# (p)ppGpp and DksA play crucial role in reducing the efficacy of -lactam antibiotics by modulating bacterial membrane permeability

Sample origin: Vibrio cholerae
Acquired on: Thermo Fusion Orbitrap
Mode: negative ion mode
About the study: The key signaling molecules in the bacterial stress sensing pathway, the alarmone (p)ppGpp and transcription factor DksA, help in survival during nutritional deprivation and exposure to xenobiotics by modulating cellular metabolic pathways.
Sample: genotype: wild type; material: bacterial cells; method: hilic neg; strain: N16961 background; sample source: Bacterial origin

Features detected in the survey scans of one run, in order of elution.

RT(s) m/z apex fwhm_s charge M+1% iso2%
249 502.9172 1.1e4 9 - - -
249 610.6834 1.0e4 14 - - -
249 556.7349 9.7e3 12 - - -
249 416.7444 9.1e3 23 - - -
249 684.6160 8.7e3 14 - - -
249 542.8708 8.5e3 7 - - -
249 324.8404 8.3e3 18 - - -
249 199.9419 8.1e3 23 - - -
249 668.6419 7.5e3 12 - - -
249 674.7622 7.5e3 7 - - -
249 594.7091 7.3e3 14 - - -
249 370.9142 7.2e3 9 - - -
249 606.6888 7.0e3 18 - - -
249 514.6563 7.0e3 19 - - -
249 616.8032 6.8e3 7 - - -
249 614.8060 6.6e3 9 - - -
249 688.7384 6.4e3 9 - - -
249 270.8927 6.2e3 16 - - -
249 590.7147 5.9e3 12 - - -
249 780.5307 5.8e3 11 - - -
249 139.0011 5.6e3 16 - - -
249 520.7767 5.6e3 9 - - -
251 217.9709 4.7e4 19 - - -
251 238.9367 4.3e4 19 - - -
251 458.8230 3.6e4 14 - - -
251 376.7731 3.0e4 27 - - -
251 348.9320 2.6e4 14 - - -
251 422.8645 1.9e4 12 - - -
251 252.9524 1.8e4 21 - - -
251 496.7791 1.8e4 16 - - -
251 117.0033 1.7e4 19 - - -
251 386.8880 1.6e4 14 - - -
251 117.0074 1.6e4 11 - - -
251 281.8551 1.6e4 16 - - -
251 414.7470 1.6e4 19 - - -
251 117.0313 1.4e4 11 - - -
251 518.7789 1.3e4 14 - - -
251 200.9807 1.3e4 18 - - -
251 480.8050 1.3e4 14 - - -
251 466.9403 1.3e4 9 - - -
251 330.9608 1.3e4 11 - - -
251 154.9751 1.2e4 19 - - -
251 462.8179 1.2e4 14 - - -
251 294.9839 1.1e4 11 - - -
251 428.9847 9.9e3 7 - - -
251 690.7360 9.0e3 11 - - -
251 240.9348 8.5e3 19 - - -
251 592.7120 8.4e3 12 - - -
251 199.0224 8.0e3 18 - - -
251 312.9560 7.3e3 9 - - -
251 570.7115 7.3e3 12 - - -
251 250.9078 6.8e3 12 - - -
251 764.6682 6.3e3 7 - - -
251 329.8596 5.8e3 14 - - -
251 404.8934 5.8e3 11 - - -
251 336.9139 5.7e3 19 - - -
251 446.8440 5.2e3 11 - - -
253 230.9050 2.8e4 21 - - -
253 117.0348 2.0e4 12 - - -
253 242.0784 2.0e4 25 - - -
253 185.0067 8.0e3 16 - - -
253 272.9112 7.4e3 19 - - -
253 554.7378 7.3e3 11 - - -
253 237.9157 6.3e3 19 - - -
253 646.6420 5.8e3 18 - - -
253 479.7221 5.3e3 16 - - -
253 219.9690 5.2e3 14 - - -
253 113.0606 5.1e3 121 - - -
255 201.9969 3.8e4 25 - - -
255 452.7030 3.3e4 28 - - -
255 167.0210 1.8e4 19 - - -
255 438.7262 1.5e4 25 - - -
255 496.6850 6.8e3 12 - - -
255 418.7578 6.1e3 7 - - -
257 454.7004 2.4e4 25 - - -
257 269.2488 1.5e4 197 - - -
257 586.5916 1.1e4 34 - - -
257 658.5271 1.0e4 25 - - -
257 662.5215 9.3e3 25 - - -
257 674.5008 8.2e3 25 - - -
257 588.5890 6.5e3 23 - - -
257 598.5713 5.8e3 16 - - -
258 600.5682 1.1e4 28 - - -
258 508.6643 8.0e3 25 - - -
258 808.3900 5.8e3 19 - - -
260 237.0916 4.7e4 28 1 10 -
260 259.8163 2.0e4 41 - - -
260 173.0567 1.3e4 12 - - -
260 300.0857 1.1e4 30 - - -
260 246.0735 1.0e4 30 - - -
260 359.1252 1.0e4 7 - - -
260 165.0225 8.4e3 59 - - -
260 433.6487 5.4e3 25 - - -
260 160.9353 5.4e3 7 - - -
260 417.3225 5.2e3 9 - - -
262 151.0611 1.6e4 23 - - -
262 616.4479 1.4e4 35 - - -
262 283.7863 6.5e3 30 - - -
264 229.1195 1.4e4 7 - - -
264 686.3867 1.3e4 27 - - -
264 780.2874 8.4e3 19 - - -
264 782.2848 7.8e3 30 - - -
264 166.8605 7.5e3 44 - - -
264 462.5909 7.3e3 23 - - -
264 114.9339 7.1e3 34 - - -
264 311.0242 6.9e3 27 - - -
264 502.6569 5.8e3 28 - - -
264 522.5472 5.6e3 16 - - -
264 493.6046 5.4e3 18 - - -
265 316.7230 4.6e4 37 - - -
265 408.6269 4.0e4 35 - - -
265 482.5594 4.0e4 34 - - -
265 318.7202 3.5e4 35 - - -
265 119.9468 3.3e4 34 - - -
265 336.6916 3.3e4 37 - - -
265 480.5622 3.2e4 25 - - -
265 112.8959 3.2e4 41 - - -
265 314.7260 2.8e4 37 - - -
265 556.4921 2.5e4 23 - - -
265 216.0514 2.5e4 55 - - -
265 484.5568 2.5e4 27 - - -
265 390.6553 2.4e4 32 - - -
265 243.0624 2.2e4 25 - - -
265 558.4894 2.2e4 27 - - -
265 540.5179 2.1e4 21 - - -
265 688.3835 2.1e4 19 - - -
265 690.3806 2.1e4 21 - - -
265 410.6243 2.1e4 34 - - -
265 110.8999 2.0e4 41 - - -
265 392.6527 2.0e4 35 - - -
265 630.4248 1.9e4 23 - - -
265 554.4949 1.8e4 23 - - -
265 404.6324 1.8e4 21 - - -
265 464.5877 1.8e4 25 - - -
265 706.3545 1.7e4 32 - - -
265 632.4221 1.7e4 23 - - -
265 614.4506 1.7e4 27 - - -
265 542.5153 1.7e4 25 - - -
265 538.5206 1.6e4 21 - - -
265 112.8969 1.5e4 35 - - -
265 258.0636 1.4e4 35 - - -
265 486.5541 1.4e4 23 - - -
265 331.0803 1.3e4 12 - - -
265 708.3521 1.2e4 25 - - -
265 692.3779 1.2e4 27 - - -
265 244.7875 1.2e4 41 - - -
265 674.4068 1.2e4 23 - - -
265 988.1089 1.1e4 14 - - -
265 986.1118 1.1e4 16 - - -
265 612.4535 1.1e4 12 - - -
265 710.3494 1.1e4 19 - - -
265 628.4276 1.0e4 30 - - -
265 702.3602 1.0e4 34 - - -
265 634.4195 8.7e3 23 - - -
265 762.3161 8.3e3 18 - - -
265 524.5443 7.9e3 18 - - -
265 600.4744 7.7e3 16 - - -
265 412.6215 7.5e3 21 - - -
265 168.8575 7.4e3 37 - - -
265 598.4769 7.4e3 34 - - -
265 992.1032 6.9e3 32 - - -
265 974.1321 6.7e3 28 - - -
265 507.5813 6.7e3 32 - - -
265 470.5799 6.7e3 19 - - -
265 840.2433 6.6e3 9 - - -
265 972.1346 6.5e3 30 - - -
265 567.5373 6.3e3 11 - - -
265 298.7520 6.1e3 34 - - -
265 636.4169 5.6e3 14 - - -
265 342.7259 5.6e3 21 - - -
265 536.5241 5.1e3 19 - - -
267 330.6998 5.0e4 41 - - -
267 267.0737 3.9e4 7 - - -
267 162.8421 3.5e4 7 - - -
267 242.7903 2.4e4 37 - - -
267 466.5852 2.0e4 25 - - -
267 132.0301 1.7e4 9 - - -
267 704.3573 1.6e4 34 - - -
267 468.5826 1.6e4 25 - - -
267 478.5651 1.5e4 34 - - -
267 560.4867 1.4e4 18 - - -
267 410.2219 1.4e4 14 - - -
267 672.4100 1.1e4 21 - - -
267 394.6502 1.1e4 39 - - -
267 990.1061 1.1e4 21 - - -
267 544.5128 1.1e4 32 - - -
267 618.4453 9.9e3 32 - - -
267 194.9058 9.7e3 73 - - -
267 388.6583 9.2e3 34 - - -
267 108.0215 9.1e3 112 - - -
267 135.0311 8.3e3 25 - - -
267 208.9346 8.1e3 30 - - -
267 187.1088 8.1e3 7 - - -
267 766.3108 7.6e3 30 - - -
267 676.4043 7.6e3 32 - - -
267 778.2903 7.4e3 11 - - -
267 526.5416 7.1e3 27 - - -
267 149.0454 7.1e3 9 - - -
267 163.0400 7.0e3 27 - - -
267 450.6116 6.5e3 28 - - -
